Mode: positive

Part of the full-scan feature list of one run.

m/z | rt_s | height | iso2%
232.154 | 133 | 6.0e3 | -
561.284 | 133 | 4.1e3 | -
129.979 | 133 | 3.9e3 | -
236.999 | 134 | 4.7e3 | -
517.263 | 134 | 4.6e3 | -
384.185 | 134 | 3.4e3 | -
561.031 | 134 | 3.2e3 | -
472.756 | 134 | 6.7e3 | -
176.554 | 134 | 4.9e3 | -
470.849 | 134 | 3.4e3 | -
302.195 | 134 | 2.2e4 | -
686.798 | 134 | 4.6e3 | -
485.359 | 134 | 4.4e3 | -
236.070 | 135 | 6.5e3 | -
218.151 | 135 | 6.2e3 | -
424.699 | 135 | 4.8e3 | -
391.228 | 136 | 1.5e4 | -
545.283 | 136 | 7.6e3 | -
378.731 | 136 | 4.7e3 | -
218.974 | 136 | 4.5e3 | -
229.155 | 136 | 2.1e4 | -
270.191 | 136 | 5.2e3 | -
515.741 | 136 | 4.5e3 | -
604.283 | 136 | 3.3e3 | -
460.719 | 136 | 7.0e3 | -
449.729 | 136 | 6.5e3 | -
257.979 | 136 | 5.5e3 | -
604.289 | 136 | 3.2e3 | -
142.976 | 137 | 2.5e4 | -
462.214 | 137 | 4.9e3 | -
553.950 | 137 | 3.7e3 | -
476.757 | 137 | 3.6e3 | -
383.563 | 137 | 7.0e3 | -
529.290 | 137 | 6.3e3 | -
560.768 | 137 | 6.1e3 | -
70.013 | 137 | 4.9e3 | -
500.923 | 138 | 6.8e3 | -
340.687 | 138 | 4.1e3 | -
608.248 | 138 | 3.7e3 | -
239.149 | 138 | 9.4e3 | -
424.251 | 138 | 6.1e3 | -
596.759 | 138 | 5.8e3 | -
585.768 | 138 | 5.4e3 | -
340.683 | 138 | 3.9e3 | -
147.035 | 138 | 3.2e3 | -
320.079 | 138 | 1.2e4 | -
571.060 | 138 | 4.0e3 | -
561.568 | 138 | 3.8e3 | -
543.807 | 138 | 3.8e3 | -
571.308 | 138 | 3.6e3 | -
330.203 | 138 | 3.5e3 | -
375.186 | 138 | 1.6e4 | -
494.260 | 138 | 1.5e4 | -
494.009 | 138 | 1.3e4 | -
395.607 | 138 | 8.0e3 | -
395.409 | 138 | 7.1e3 | -
658.342 | 138 | 5.1e3 | -
230.138 | 138 | 5.0e3 | -
544.062 | 138 | 4.9e3 | -
561.816 | 138 | 4.8e3 | -
395.810 | 138 | 4.6e3 | -
477.257 | 138 | 3.8e3 | -
503.745 | 138 | 3.7e3 | -
207.070 | 138 | 3.7e3 | -
500.731 | 138 | 3.7e3 | -
494.761 | 138 | 3.4e3 | -
353.218 | 138 | 3.3e3 | -
255.945 | 139 | 1.2e4 | -
569.071 | 139 | 4.5e3 | -
546.763 | 139 | 3.8e3 | -
557.755 | 139 | 1.2e4 | -
568.747 | 139 | 1.1e4 | -
551.558 | 139 | 6.3e3 | -
393.972 | 139 | 6.2e3 | -
551.305 | 139 | 4.8e3 | -
394.230 | 139 | 4.3e3 | -
525.293 | 139 | 3.7e3 | -
334.139 | 139 | 9.0e3 | -
589.298 | 139 | 8.5e3 | -
236.073 | 139 | 4.9e3 | -
318.164 | 139 | 3.7e3 | -
346.221 | 140 | 1.2e4 | -
348.176 | 140 | 8.7e3 | -
448.239 | 140 | 3.4e3 | -
132.081 | 140 | 2.2e4 | -
586.295 | 140 | 5.5e3 | -
302.080 | 140 | 3.7e3 | -
586.545 | 140 | 3.5e3 | -
188.318 | 140 | 2.6e4 | -
117.057 | 140 | 2.4e4 | -
115.054 | 140 | 2.0e4 | -
178.133 | 140 | 1.7e4 | -
289.049 | 140 | 1.7e4 | -
142.065 | 140 | 1.5e4 | -
130.064 | 140 | 1.4e4 | -
227.078 | 140 | 1.3e4 | -
622.074 | 140 | 1.2e4 | -
243.044 | 140 | 8.2e3 | -
306.039 | 140 | 8.1e3 | -
160.075 | 140 | 6.6e3 | -
